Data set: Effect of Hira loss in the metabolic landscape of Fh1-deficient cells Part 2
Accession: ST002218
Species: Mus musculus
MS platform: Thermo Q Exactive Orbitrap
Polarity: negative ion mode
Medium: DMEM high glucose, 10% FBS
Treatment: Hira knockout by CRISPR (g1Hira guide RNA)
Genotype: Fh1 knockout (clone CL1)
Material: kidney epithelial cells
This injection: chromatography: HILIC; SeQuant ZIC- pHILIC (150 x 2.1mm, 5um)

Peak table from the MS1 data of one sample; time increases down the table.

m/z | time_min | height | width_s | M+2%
173.043 | 6.39 | 1.7e5 | 16 | -
187.038 | 6.39 | 1.2e5 | 16 | -
85.030 | 6.41 | 6.5e5 | 13 | -
80.917 | 6.41 | 6.3e5 | 6 | -
362.150 | 6.41 | 2.1e5 | 18 | -
266.125 | 6.41 | 1.5e5 | 16 | -
214.057 | 6.41 | 1.2e5 | 20 | -
280.104 | 6.41 | 9.7e4 | 19 | -
78.919 | 6.43 | 6.5e5 | 8 | -
311.116 | 6.43 | 2.9e5 | 15 | -
216.099 | 6.43 | 1.4e5 | 53 | -
98.025 | 6.47 | 6.3e5 | 16 | -
130.087 | 6.49 | 7.8e5 | 58 | -
244.171 | 6.54 | 9.7e4 | 102 | -
230.987 | 6.56 | 8.0e5 | 19 | 109
142.917 | 6.56 | 5.1e5 | 10 | -
148.040 | 6.62 | 7.7e5 | 169 | -
142.917 | 6.64 | 7.3e5 | 9 | -
73.030 | 6.64 | 5.8e5 | 15 | -
98.025 | 6.66 | 6.4e5 | 9 | -
302.007 | 6.66 | 2.5e5 | 33 | -
269.961 | 6.66 | 1.1e5 | 26 | -
292.005 | 6.68 | 3.3e5 | 32 | -
566.039 | 6.68 | 1.8e5 | 29 | -
178.844 | 6.68 | 1.6e5 | 24 | -
87.009 | 6.70 | 4.3e5 | 15 | -
300.009 | 6.70 | 2.5e5 | 35 | -
116.080 | 6.70 | 2.1e5 | 108 | -
182.825 | 6.72 | 1.3e5 | 21 | -
222.765 | 6.72 | 1.2e5 | 29 | -
568.037 | 6.72 | 1.0e5 | 28 | -
319.049 | 6.72 | 9.3e4 | 30 | -
142.917 | 6.75 | 8.2e5 | 18 | -
85.030 | 6.75 | 6.2e5 | 10 | -
290.007 | 6.75 | 3.0e5 | 30 | -
254.882 | 6.75 | 1.6e5 | 28 | -
180.842 | 6.75 | 1.5e5 | 24 | -
461.130 | 6.75 | 1.5e5 | 34 | -
267.963 | 6.75 | 1.1e5 | 28 | -
140.919 | 6.77 | 8.0e5 | 28 | -
169.850 | 6.77 | 1.6e5 | 29 | -
463.128 | 6.77 | 1.5e5 | 33 | -
252.884 | 6.77 | 1.5e5 | 29 | -
167.851 | 6.77 | 1.3e5 | 29 | -
93.019 | 6.81 | 1.1e5 | 165 | -
564.041 | 6.81 | 1.1e5 | 27 | -
106.041 | 6.85 | 2.2e5 | 6 | -
83.025 | 6.85 | 1.4e5 | 6 | -
73.030 | 6.87 | 5.6e5 | 18 | -
98.025 | 6.89 | 6.1e5 | 16 | -
123.902 | 6.91 | 1.2e5 | 14 | -
85.030 | 6.96 | 6.1e5 | 6 | -
178.815 | 6.96 | 9.5e4 | 11 | -
213.784 | 6.98 | 1.1e5 | 9 | -
282.085 | 6.98 | 1.1e5 | 18 | -
224.013 | 7.00 | 1.8e5 | 13 | -
484.115 | 7.00 | 1.4e5 | 40 | -
486.113 | 7.00 | 1.4e5 | 39 | -
78.919 | 7.04 | 6.2e5 | 13 | -
138.875 | 7.04 | 9.3e4 | 20 | -
136.878 | 7.04 | 9.1e4 | 24 | -
80.917 | 7.06 | 5.1e5 | 5 | -
167.837 | 7.06 | 2.8e5 | 33 | -
94.925 | 7.06 | 2.2e5 | 6 | -
169.834 | 7.08 | 3.2e5 | 26 | -
171.832 | 7.08 | 1.8e5 | 24 | -
85.030 | 7.10 | 6.3e5 | 36 | -
137.892 | 7.10 | 1.0e5 | 25 | -
106.041 | 7.13 | 1.2e5 | 15 | -
575.060 | 7.13 | 1.0e5 | 13 | -
136.892 | 7.15 | 5.9e5 | 55 | -
71.014 | 7.15 | 1.6e5 | 11 | -
94.925 | 7.17 | 3.8e5 | 6 | -
80.917 | 7.17 | 3.0e5 | 8 | -
113.025 | 7.17 | 3.0e5 | 9 | -
515.104 | 7.19 | 1.7e5 | 26 | -
315.094 | 7.19 | 1.4e5 | 21 | -
92.928 | 7.21 | 6.6e5 | 10 | -
304.016 | 7.21 | 3.7e5 | 30 | -
517.101 | 7.21 | 1.5e5 | 24 | -
129.092 | 7.23 | 1.0e6 | 14 | -
363.972 | 7.23 | 2.0e5 | 19 | -
132.900 | 7.23 | 1.3e5 | 33 | -
73.030 | 7.25 | 5.3e5 | 20 | -
457.146 | 7.25 | 2.4e5 | 30 | -
135.895 | 7.25 | 2.2e5 | 54 | -
71.014 | 7.27 | 3.2e5 | 7 | -
361.975 | 7.27 | 1.6e5 | 20 | -
154.928 | 7.27 | 1.1e5 | 12 | -
277.033 | 7.27 | 1.0e5 | 16 | -
256.060 | 7.29 | 6.4e5 | 25 | 39
442.162 | 7.29 | 3.1e5 | 36 | -
306.013 | 7.29 | 3.0e5 | 28 | -
417.189 | 7.29 | 2.9e5 | 20 | -
215.067 | 7.29 | 2.3e5 | 14 | -
476.142 | 7.29 | 1.1e5 | 31 | -
368.108 | 7.31 | 5.6e5 | 21 | -
247.040 | 7.31 | 2.4e5 | 26 | -
214.998 | 7.31 | 1.2e5 | 6 | -
459.143 | 7.31 | 1.2e5 | 31 | -
213.027 | 7.31 | 1.0e5 | 7 | -
121.030 | 7.33 | 9.7e5 | 7 | -
132.868 | 7.33 | 4.7e5 | 35 | -
507.072 | 7.35 | 1.3e5 | 36 | -
216.997 | 7.35 | 1.2e5 | 10 | -
152.872 | 7.35 | 1.1e5 | 25 | -
245.043 | 7.37 | 6.3e5 | 26 | -
71.014 | 7.37 | 4.3e5 | 19 | -
215.001 | 7.37 | 2.9e5 | 9 | -
80.917 | 7.37 | 1.5e5 | 29 | -
215.075 | 7.37 | 1.4e5 | 15 | -
261.055 | 7.37 | 1.2e5 | 50 | -
155.071 | 7.37 | 9.6e4 | 15 | -
441.169 | 7.40 | 3.2e5 | 34 | -
308.058 | 7.40 | 2.3e5 | 30 | -
323.079 | 7.40 | 1.6e5 | 27 | -
369.110 | 7.40 | 1.5e5 | 17 | -
214.994 | 7.40 | 1.3e5 | 14 | -
217.015 | 7.40 | 1.1e5 | 17 | -
215.061 | 7.42 | 3.7e5 | 16 | -
106.041 | 7.42 | 1.8e5 | 4 | -
308.116 | 7.42 | 1.8e5 | 16 | -
215.053 | 7.42 | 1.5e5 | 25 | -
109.041 | 7.42 | 1.5e5 | 7 | -
242.052 | 7.42 | 1.3e5 | 32 | -
509.069 | 7.42 | 1.3e5 | 11 | -
217.059 | 7.42 | 1.3e5 | 11 | -
161.046 | 7.44 | 8.7e5 | 26 | -
215.042 | 7.44 | 8.2e5 | 22 | -
113.025 | 7.44 | 7.6e5 | 26 | -
139.007 | 7.44 | 2.0e5 | 20 | -
187.109 | 7.44 | 1.2e5 | 26 | -
137.001 | 7.44 | 1.0e5 | 6 | -
443.166 | 7.44 | 9.8e4 | 22 | -
92.928 | 7.46 | 1.1e6 | 21 | -
440.165 | 7.46 | 9.9e5 | 40 | -
360.131 | 7.46 | 3.6e5 | 17 | -
149.046 | 7.46 | 1.9e5 | 25 | -
195.051 | 7.46 | 1.2e5 | 25 | -
129.092 | 7.48 | 1.0e6 | 19 | -
101.024 | 7.48 | 5.4e5 | 25 | -
143.035 | 7.48 | 4.9e5 | 31 | -
119.035 | 7.48 | 4.3e5 | 30 | -
217.019 | 7.48 | 4.1e5 | 24 | -
217.021 | 7.48 | 3.5e5 | 25 | -
154.037 | 7.48 | 2.5e5 | 51 | -
282.034 | 7.48 | 2.1e5 | 21 | -
293.010 | 7.48 | 1.8e5 | 22 | -
297.981 | 7.48 | 1.4e5 | 14 | -
205.083 | 7.50 | 3.5e5 | 27 | -
427.132 | 7.50 | 1.7e5 | 10 | -
253.999 | 7.50 | 1.6e5 | 24 | -
125.024 | 7.50 | 9.7e4 | 12 | -
318.010 | 7.50 | 9.5e4 | 17 | -
227.093 | 7.50 | 9.4e4 | 10 | -
379.146 | 7.50 | 9.3e4 | 19 | -
94.925 | 7.52 | 7.1e5 | 21 | -
246.110 | 7.52 | 6.1e5 | 34 | -
215.019 | 7.52 | 4.2e5 | 24 | -
377.149 | 7.52 | 2.6e5 | 15 | -
215.056 | 7.52 | 2.0e5 | 22 | -
217.015 | 7.52 | 1.5e5 | 9 | -
392.158 | 7.52 | 1.5e5 | 17 | -
278.043 | 7.52 | 1.1e5 | 10 | -
214.020 | 7.52 | 9.5e4 | 24 | -
222.098 | 7.52 | 9.0e4 | 7 | -
170.997 | 7.54 | 1.1e6 | 47 | -
215.044 | 7.54 | 1.1e6 | 26 | -
383.123 | 7.54 | 1.0e6 | 22 | -
121.030 | 7.54 | 8.6e5 | 31 | -
215.066 | 7.54 | 3.4e5 | 7 | -
215.050 | 7.54 | 2.6e5 | 20 | -
217.041 | 7.54 | 2.5e5 | 22 | -
182.070 | 7.54 | 1.8e5 | 20 | -
399.131 | 7.54 | 1.6e5 | 19 | -
310.130 | 7.54 | 1.3e5 | 39 | -
217.063 | 7.54 | 1.2e5 | 6 | -
217.118 | 7.54 | 1.1e5 | 17 | -
216.999 | 7.54 | 9.2e4 | 6 | -
449.114 | 7.56 | 7.9e5 | 27 | 44
215.002 | 7.56 | 2.9e5 | 11 | -
441.081 | 7.56 | 2.8e5 | 20 | -
156.043 | 7.56 | 2.3e5 | 31 | -
214.947 | 7.56 | 2.1e5 | 24 | -
242.115 | 7.56 | 1.9e5 | 27 | -
250.050 | 7.56 | 1.8e5 | 35 | -
259.130 | 7.56 | 1.2e5 | 30 | -
196.029 | 7.56 | 1.0e5 | 9 | -
283.030 | 7.58 | 7.4e5 | 25 | -
180.060 | 7.58 | 3.2e5 | 19 | -
361.008 | 7.58 | 1.9e5 | 24 | -
279.099 | 7.58 | 1.4e5 | 25 | -
244.119 | 7.58 | 1.2e5 | 16 | -
214.992 | 7.58 | 1.1e5 | 11 | -
391.155 | 7.60 | 7.4e5 | 22 | -
319.007 | 7.60 | 3.6e5 | 20 | -
198.072 | 7.60 | 3.4e5 | 16 | -
168.078 | 7.60 | 3.1e5 | 26 | -
368.117 | 7.60 | 1.9e5 | 12 | -
205.053 | 7.60 | 1.7e5 | 15 | -
202.084 | 7.60 | 1.6e5 | 27 | -
170.833 | 7.60 | 1.4e5 | 51 | -
211.040 | 7.60 | 1.3e5 | 26 | -
119.050 | 7.60 | 1.3e5 | 21 | -
241.094 | 7.60 | 1.2e5 | 25 | -
354.032 | 7.60 | 1.1e5 | 5 | -
443.079 | 7.60 | 1.1e5 | 6 | -
275.054 | 7.60 | 1.0e5 | 5 | -
223.109 | 7.60 | 9.6e4 | 14 | -
422.159 | 7.60 | 9.1e4 | 24 | -
146.082 | 7.62 | 5.3e5 | 24 | -
361.141 | 7.62 | 4.4e5 | 15 | -
329.153 | 7.62 | 2.4e5 | 32 | -
96.922 | 7.62 | 2.2e5 | 25 | -
252.066 | 7.62 | 1.9e5 | 26 | -
215.071 | 7.62 | 1.5e5 | 10 | -
399.097 | 7.62 | 1.3e5 | 19 | -
316.140 | 7.62 | 1.3e5 | 25 | -
168.836 | 7.62 | 9.7e4 | 26 | -
196.065 | 7.64 | 1.1e6 | 48 | -
196.074 | 7.64 | 8.5e5 | 21 | -
87.009 | 7.64 | 5.4e5 | 54 | -
73.030 | 7.64 | 4.4e5 | 9 | -
145.062 | 7.64 | 3.2e5 | 24 | -
226.109 | 7.64 | 2.2e5 | 29 | -
419.177 | 7.64 | 1.9e5 | 25 | -
347.138 | 7.64 | 1.6e5 | 21 | -
175.072 | 7.64 | 1.6e5 | 29 | -
321.004 | 7.64 | 1.4e5 | 16 | -
93.035 | 7.66 | 1.1e6 | 44 | -
188.093 | 7.66 | 6.9e5 | 29 | -
273.101 | 7.66 | 5.4e5 | 29 | -
417.180 | 7.66 | 4.3e5 | 25 | -
162.041 | 7.66 | 3.7e5 | 30 | -
129.056 | 7.66 | 3.6e5 | 108 | -
201.088 | 7.66 | 2.8e5 | 29 | -
178.054 | 7.66 | 2.3e5 | 48 | -
139.007 | 7.66 | 1.9e5 | 16 | -
98.974 | 7.66 | 1.6e5 | 24 | -
245.114 | 7.66 | 1.3e5 | 18 | -
242.104 | 7.66 | 1.2e5 | 27 | -
290.088 | 7.66 | 1.0e5 | 11 | -
172.830 | 7.66 | 8.8e4 | 34 | -
306.077 | 7.69 | 4.4e5 | 35 | -
295.984 | 7.69 | 2.4e5 | 27 | -
180.075 | 7.69 | 2.0e5 | 19 | -
232.094 | 7.69 | 1.9e5 | 27 | -
265.148 | 7.69 | 1.1e5 | 25 | -
208.935 | 7.71 | 7.6e5 | 24 | -
205.075 | 7.71 | 4.4e5 | 26 | -
163.040 | 7.71 | 2.0e5 | 29 | -
328.169 | 7.71 | 1.8e5 | 24 | -
181.063 | 7.71 | 1.0e5 | 25 | -
73.030 | 7.73 | 3.9e5 | 26 | -
174.947 | 7.73 | 2.5e5 | 19 | -
180.073 | 7.73 | 1.5e5 | 24 | -
418.184 | 7.73 | 1.0e5 | 23 | -
170.082 | 7.73 | 9.3e4 | 25 | -
87.045 | 7.75 | 8.3e5 | 23 | -
210.932 | 7.75 | 2.9e5 | 24 | -
275.098 | 7.75 | 1.7e5 | 30 | -
181.029 | 7.75 | 1.1e5 | 23 | -
132.946 | 7.79 | 5.4e5 | 21 | -
207.072 | 7.79 | 1.7e5 | 21 | -
241.145 | 7.79 | 1.1e5 | 28 | -
291.067 | 7.79 | 9.1e4 | 18 | -
289.070 | 7.81 | 2.6e5 | 21 | -
106.041 | 7.81 | 1.9e5 | 9 | -
83.025 | 7.81 | 1.5e5 | 6 | -
96.966 | 7.81 | 1.3e5 | 6 | -
361.154 | 7.81 | 1.2e5 | 13 | -
216.056 | 7.83 | 2.0e5 | 13 | -
75.009 | 7.83 | 1.9e5 | 53 | -
286.912 | 7.83 | 1.0e5 | 18 | -
172.958 | 7.83 | 9.1e4 | 20 | -
78.959 | 7.85 | 1.5e5 | 26 | -
129.092 | 7.87 | 7.3e5 | 9 | -
97.004 | 7.87 | 3.3e5 | 14 | -
114.031 | 7.89 | 6.8e5 | 14 | -
158.034 | 7.89 | 1.4e5 | 14 | -
96.966 | 7.92 | 1.4e5 | 10 | -
198.954 | 7.92 | 1.0e5 | 24 | -
218.103 | 7.96 | 1.7e5 | 5 | -
165.034 | 8.00 | 8.6e5 | 11 | 5
346.891 | 8.00 | 9.2e4 | 42 | -
98.974 | 8.02 | 1.7e5 | 15 | -
99.009 | 8.06 | 1.3e5 | 46 | -
129.056 | 8.08 | 3.5e5 | 16 | -
106.041 | 8.10 | 2.1e5 | 5 | -
83.025 | 8.10 | 1.7e5 | 5 | -
96.960 | 8.13 | 1.1e5 | 33 | -
217.013 | 8.13 | 9.8e4 | 30 | -
116.035 | 8.15 | 3.5e5 | 35 | -
72.943 | 8.19 | 2.4e5 | 23 | -
217.082 | 8.21 | 1.2e5 | 11 | -
87.009 | 8.23 | 6.3e5 | 26 | -
129.039 | 8.25 | 6.0e5 | 30 | -
376.119 | 8.27 | 5.7e5 | 16 | -
98.025 | 8.27 | 4.2e5 | 16 | -
105.019 | 8.27 | 4.2e5 | 21 | -
193.979 | 8.32 | 3.4e5 | 16 | -
87.973 | 8.32 | 2.2e5 | 21 | -
248.979 | 8.32 | 1.7e5 | 19 | -
301.983 | 8.32 | 1.7e5 | 16 | -
286.880 | 8.32 | 1.6e5 | 30 | -
354.986 | 8.32 | 1.0e5 | 9 | -
246.982 | 8.32 | 1.0e5 | 18 | -
140.976 | 8.34 | 4.7e5 | 20 | -
142.973 | 8.34 | 4.4e5 | 20 | -
195.976 | 8.34 | 3.7e5 | 18 | -
72.943 | 8.34 | 3.7e5 | 10 | -
70.946 | 8.34 | 2.9e5 | 21 | -
197.973 | 8.34 | 2.4e5 | 18 | -
144.970 | 8.34 | 1.6e5 | 18 | -
89.970 | 8.34 | 1.6e5 | 18 | -
123.949 | 8.34 | 1.5e5 | 18 | -
303.980 | 8.34 | 1.4e5 | 11 | -
125.946 | 8.34 | 1.2e5 | 20 | -
288.877 | 8.34 | 1.1e5 | 32 | -
250.976 | 8.34 | 1.1e5 | 16 | -
356.983 | 8.34 | 9.1e4 | 10 | -
166.009 | 8.34 | 8.9e4 | 21 | -
102.020 | 8.36 | 2.6e5 | 35 | -
164.012 | 8.36 | 2.6e5 | 24 | -
192.067 | 8.36 | 1.6e5 | 20 | -
74.940 | 8.36 | 1.0e5 | 16 | -
183.082 | 8.38 | 9.0e5 | 38 | -
93.035 | 8.38 | 8.9e5 | 5 | -
105.019 | 8.38 | 5.8e5 | 14 | -
116.035 | 8.38 | 4.4e5 | 45 | -
112.986 | 8.38 | 3.6e5 | 38 | -
158.082 | 8.38 | 2.9e5 | 47 | -
115.004 | 8.38 | 2.2e5 | 89 | -
144.067 | 8.38 | 1.4e5 | 86 | -
283.069 | 8.38 | 9.1e4 | 8 | -
132.030 | 8.40 | 2.3e5 | 10 | -
197.093 | 8.40 | 2.2e5 | 40 | -
130.889 | 8.40 | 2.1e5 | 40 | -
287.052 | 8.42 | 1.1e6 | 8 | -
175.072 | 8.42 | 1.1e6 | 5 | -
139.985 | 8.42 | 8.3e5 | 6 | -
132.946 | 8.42 | 6.8e5 | 6 | -
285.046 | 8.42 | 6.6e5 | 6 | -
88.004 | 8.42 | 5.9e5 | 43 | -
111.020 | 8.42 | 4.0e5 | 13 | -
115.051 | 8.42 | 3.9e5 | 5 | -
232.094 | 8.42 | 3.7e5 | 5 | -
290.088 | 8.42 | 3.5e5 | 8 | -
259.130 | 8.42 | 3.5e5 | 6 | -
241.094 | 8.42 | 3.2e5 | 6 | -
202.084 | 8.42 | 3.2e5 | 6 | -
174.947 | 8.42 | 2.9e5 | 5 | -
145.051 | 8.42 | 2.7e5 | 53 | -
134.943 | 8.42 | 2.7e5 | 6 | -
207.068 | 8.42 | 2.5e5 | 5 | -
146.046 | 8.42 | 2.4e5 | 28 | -
129.019 | 8.42 | 2.3e5 | 114 | -
252.066 | 8.42 | 2.3e5 | 8 | -
112.999 | 8.42 | 1.9e5 | 49 | -
284.049 | 8.42 | 1.7e5 | 6 | -
131.046 | 8.42 | 1.7e5 | 5 | -
218.104 | 8.42 | 1.4e5 | 18 | -
214.049 | 8.42 | 1.4e5 | 5 | -
109.041 | 8.42 | 1.3e5 | 5 | -
146.082 | 8.42 | 1.3e5 | 5 | -
377.122 | 8.42 | 1.3e5 | 15 | -
277.086 | 8.42 | 1.2e5 | 13 | -
219.037 | 8.42 | 1.1e5 | 8 | -
144.030 | 8.42 | 1.1e5 | 33 | -
362.103 | 8.42 | 1.0e5 | 6 | -
269.213 | 8.42 | 9.8e4 | 29 | -
261.055 | 8.42 | 9.1e4 | 16 | -
129.092 | 8.44 | 1.0e6 | 8 | -
87.009 | 8.44 | 7.3e5 | 14 | -
247.040 | 8.44 | 6.1e5 | 14 | -
115.040 | 8.44 | 5.5e5 | 95 | -
208.935 | 8.44 | 4.7e5 | 6 | -
304.016 | 8.44 | 4.3e5 | 9 | -
306.013 | 8.44 | 3.7e5 | 10 | -
210.932 | 8.44 | 2.5e5 | 6 | -
159.066 | 8.44 | 2.2e5 | 82 | -
219.034 | 8.44 | 1.7e5 | 8 | -
361.975 | 8.44 | 1.6e5 | 9 | -
279.049 | 8.44 | 1.6e5 | 5 | -
152.872 | 8.44 | 1.5e5 | 10 | -
172.830 | 8.44 | 1.3e5 | 13 | -
517.101 | 8.44 | 1.3e5 | 9 | -
275.099 | 8.44 | 9.8e4 | 11 | -
191.020 | 8.44 | 9.3e4 | 15 | -
308.010 | 8.44 | 9.1e4 | 6 | -
98.025 | 8.46 | 7.3e5 | 11 | -
440.165 | 8.46 | 5.5e5 | 10 | 31
85.030 | 8.46 | 5.2e5 | 6 | -
404.189 | 8.46 | 4.4e5 | 23 | -
178.051 | 8.46 | 3.5e5 | 61 | -
75.009 | 8.46 | 2.9e5 | 60 | -
205.072 | 8.46 | 2.4e5 | 9 | -
284.268 | 8.46 | 2.3e5 | 40 | -
457.146 | 8.46 | 2.1e5 | 13 | -
417.180 | 8.46 | 1.9e5 | 14 | -
